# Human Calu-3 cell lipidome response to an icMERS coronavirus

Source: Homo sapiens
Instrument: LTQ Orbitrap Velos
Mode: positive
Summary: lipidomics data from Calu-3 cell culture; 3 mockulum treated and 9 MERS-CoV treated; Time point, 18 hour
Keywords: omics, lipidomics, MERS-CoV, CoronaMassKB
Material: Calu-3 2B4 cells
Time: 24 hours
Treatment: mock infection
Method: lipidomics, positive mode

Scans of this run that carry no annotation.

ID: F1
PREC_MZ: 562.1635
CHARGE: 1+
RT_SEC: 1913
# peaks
553.8622;11  545.5823;8  544.5095;50  543.4561;19  526.5791;6  517.3672;100  516.3875;96  502.4892;17  475.3961;6  461.3264;6
445.4951;6  421.4772;22  362.3806;7  361.3547;21

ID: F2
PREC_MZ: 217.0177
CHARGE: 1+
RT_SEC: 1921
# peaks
199.1700;74  174.9999;56  173.1265;89  161.1483;5  159.0932;15  157.1771;100  121.1350;5  114.9548;6  111.0899;18  105.0016;16
85.0990;15

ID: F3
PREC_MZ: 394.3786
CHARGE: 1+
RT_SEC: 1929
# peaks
385.9283;5  377.2927;64  376.3425;100  363.3393;5  359.3706;24  358.4027;6  353.3091;6  349.3758;6  335.8889;5  334.3626;8
332.3443;6  208.1190;5  163.1243;5  130.1725;7

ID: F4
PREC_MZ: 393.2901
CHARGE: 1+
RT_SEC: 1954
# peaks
376.3291;57  375.3853;43  335.3976;14  281.1749;100  280.2708;83  279.1622;20  263.1435;15  168.0543;21  166.9797;16  150.9768;50
150.0293;84  148.9449;97  114.1163;19  113.0525;38

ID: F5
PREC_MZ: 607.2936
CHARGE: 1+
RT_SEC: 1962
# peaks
565.1547;5  503.5306;5  423.7475;4  413.2665;32  388.4662;4  323.2245;18  301.1403;15  217.0178;100  157.9488;4  128.9539;8
122.0714;4  95.0855;9

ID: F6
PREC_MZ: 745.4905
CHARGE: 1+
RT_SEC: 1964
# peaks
728.5672;35  727.6320;11  715.4950;7  689.3026;14  686.5293;8  671.8505;8  660.3128;12  647.6885;15  621.6048;11  463.2932;10
219.1084;100  203.1175;13  184.9900;10  184.0284;18

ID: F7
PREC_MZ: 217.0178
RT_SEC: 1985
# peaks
199.1028;76  185.2341;16  176.1232;7  175.0769;5  173.1488;40  161.1786;7  157.8597;14  157.1950;100  155.0176;51  147.0629;4
128.9967;14

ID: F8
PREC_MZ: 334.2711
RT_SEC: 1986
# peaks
334.2734;100  308.7845;4  222.7469;4  165.0401;4

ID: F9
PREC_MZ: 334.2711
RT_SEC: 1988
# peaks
324.2760;14  317.3174;70  316.3548;100  314.8645;15  299.3676;20  276.3047;27  275.1657;18  271.2046;18  249.8986;15  248.3031;17
215.2265;12  202.2419;21  181.2166;16  121.0881;11

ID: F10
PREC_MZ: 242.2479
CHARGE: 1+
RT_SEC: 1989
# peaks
225.1353;13  224.2272;100  206.2202;22  200.0496;19  196.2321;10  182.1799;4  167.1934;3  164.0654;12  155.1446;4  129.0620;3
128.1730;4  109.1120;5  82.0855;7  70.9925;3

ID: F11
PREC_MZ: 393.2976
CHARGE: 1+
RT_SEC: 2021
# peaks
376.2621;56  375.3267;100  357.3831;6  333.3705;8  295.3391;6  287.3079;6  281.1492;21  280.2125;7  207.2097;7  168.1234;5
151.0869;16  149.9734;8  148.9829;10  137.0543;9

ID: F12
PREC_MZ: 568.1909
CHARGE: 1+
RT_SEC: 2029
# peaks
551.3184;12  550.6086;13  549.5757;9  533.5664;3  522.5576;2  519.2395;100  510.3288;4  506.9319;2  505.4405;3  503.1678;4
429.3441;3  371.1324;32  355.1323;3  299.2310;2

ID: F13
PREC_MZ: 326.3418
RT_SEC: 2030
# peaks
318.2772;19  309.3831;100  298.3643;11  291.3223;40  282.2698;19  270.2773;11  268.3311;18  267.1292;20  266.3046;14  250.9336;44
196.0541;10  175.0728;9  153.1236;10  108.9445;9

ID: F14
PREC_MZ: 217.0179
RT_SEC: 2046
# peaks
200.7764;13  200.0189;2  199.0920;100  173.1720;66  160.8496;6  158.1136;32  157.0901;78  155.0730;55  148.0503;6  130.9815;8
129.9598;10  129.0217;10  115.0143;3

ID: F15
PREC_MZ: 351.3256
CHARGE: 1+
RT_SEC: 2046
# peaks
351.3227;75  333.3147;64  183.1381;76  179.1797;31  165.1637;32  165.1273;30  151.1480;54  137.1325;100  123.1169;81  113.0596;29
111.1169;31  109.1010;80  97.1010;37  95.0853;59

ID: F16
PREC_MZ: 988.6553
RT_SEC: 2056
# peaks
971.6655;1  970.7492;1  903.4561;1  841.4485;10  713.4234;91  641.5040;2  601.5342;3  529.2712;2  513.3473;100  455.2426;2
401.1906;9  313.2141;68  255.1128;6  201.0947;1

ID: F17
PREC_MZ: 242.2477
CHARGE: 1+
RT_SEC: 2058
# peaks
225.2064;100  224.2751;60  210.9364;12  207.2141;15  206.1972;21  200.0732;10  196.1938;19  184.1566;22  182.1829;24  181.1587;30
178.1135;20  155.0980;27  109.9251;29  79.0804;10

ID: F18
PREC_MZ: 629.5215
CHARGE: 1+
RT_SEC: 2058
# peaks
629.5208;100  614.4966;2  557.4817;1  543.4602;7  517.3967;34  500.4023;1  487.3977;3  475.3994;8  461.3356;2  452.9788;1
444.3392;1  431.3361;18  364.2858;1  363.2743;1

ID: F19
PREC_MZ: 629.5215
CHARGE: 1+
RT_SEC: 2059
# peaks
612.3780;4  611.2162;3  544.4225;2  543.4058;16  518.4339;12  517.4026;100  500.5030;3  487.4401;6  476.4754;4  475.4973;7
461.3565;5  432.3481;2  431.3462;26  364.3354;4

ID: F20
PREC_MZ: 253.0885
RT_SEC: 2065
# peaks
236.1995;11  235.1599;100  217.0573;10  211.0825;38  207.0685;6  196.2489;8  195.0728;53  193.0006;36  182.9550;4  177.2182;15
168.9709;5  151.0440;4  123.1451;7  59.0458;14

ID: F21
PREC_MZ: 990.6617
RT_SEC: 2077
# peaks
972.7032;10  870.7179;7  715.4887;100  714.5195;68  713.6544;22  642.7483;8  515.4694;17  514.5298;36  513.5108;21  401.2486;6
384.2026;7  314.2202;21  313.3346;19  255.2791;16

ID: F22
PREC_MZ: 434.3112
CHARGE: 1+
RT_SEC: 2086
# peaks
417.3115;35  416.3415;100  376.3158;28  375.2474;10  374.2804;25  373.2672;10  358.2612;11  348.9591;13  324.0688;16  323.0037;24
239.2001;9  180.9277;13  149.1694;10  128.0251;8

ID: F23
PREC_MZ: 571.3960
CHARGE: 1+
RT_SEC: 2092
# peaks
562.9037;34  554.5126;100  553.4006;76  536.5552;24  515.2534;28  513.5330;33  512.4158;17  508.6159;16  484.3666;15  475.3450;13
471.0379;14  436.8732;17  343.3250;14  196.1591;14

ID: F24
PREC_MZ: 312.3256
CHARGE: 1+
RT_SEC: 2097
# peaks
295.2059;54  294.2258;100  284.3127;8  278.3242;5  277.2140;7  270.3099;17  252.0557;4  249.0750;6  238.1759;8  237.1951;4
182.1122;5  172.0975;7  109.9455;6  102.0224;4

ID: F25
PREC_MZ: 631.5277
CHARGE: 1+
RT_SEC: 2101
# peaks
631.5302;100  558.4821;9  545.4677;8  544.4648;12  519.4037;20  518.4006;35  477.4053;23  476.4027;56  475.3990;19  433.3432;20
432.3398;39  431.3363;17  364.2770;11  140.1070;8

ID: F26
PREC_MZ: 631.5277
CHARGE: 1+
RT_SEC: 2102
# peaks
545.4594;10  544.4739;14  519.4024;65  518.3941;100  517.4205;23  489.4452;4  488.4883;8  477.4302;5  476.4066;10  462.3535;6
433.3153;11  432.3402;22  431.3520;10  364.3029;4

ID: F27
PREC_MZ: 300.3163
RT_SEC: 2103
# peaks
283.1366;60  282.3393;100  254.1854;25  243.0588;31  242.3028;4  216.1246;13  205.2442;4  202.2387;9  201.1642;7  160.1902;4
156.1169;9  123.0768;4  96.9973;12  96.0501;4

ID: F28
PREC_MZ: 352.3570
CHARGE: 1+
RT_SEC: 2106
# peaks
335.3389;9  334.2993;41  296.2654;28  268.2191;32  265.2080;16  254.2730;20  247.2341;27  240.1993;23  226.2120;15  212.2278;24
198.1375;35  184.1671;22  170.0790;24  88.0904;100

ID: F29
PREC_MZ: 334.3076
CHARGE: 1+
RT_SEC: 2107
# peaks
317.2107;47  316.1015;100  276.2979;25  272.3102;14  261.3179;22  250.0342;20  222.1354;16  213.2430;19  207.8856;8  190.9069;13
189.0816;34  180.0910;20  138.0891;37  95.0785;16

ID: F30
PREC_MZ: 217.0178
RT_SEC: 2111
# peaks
199.1023;45  189.1277;8  174.9930;8  173.7875;2  173.0206;100  159.0718;8  157.0396;26  155.0057;20  149.0524;5  147.1023;3
133.0655;3  118.9532;21  111.1020;3  84.9872;8
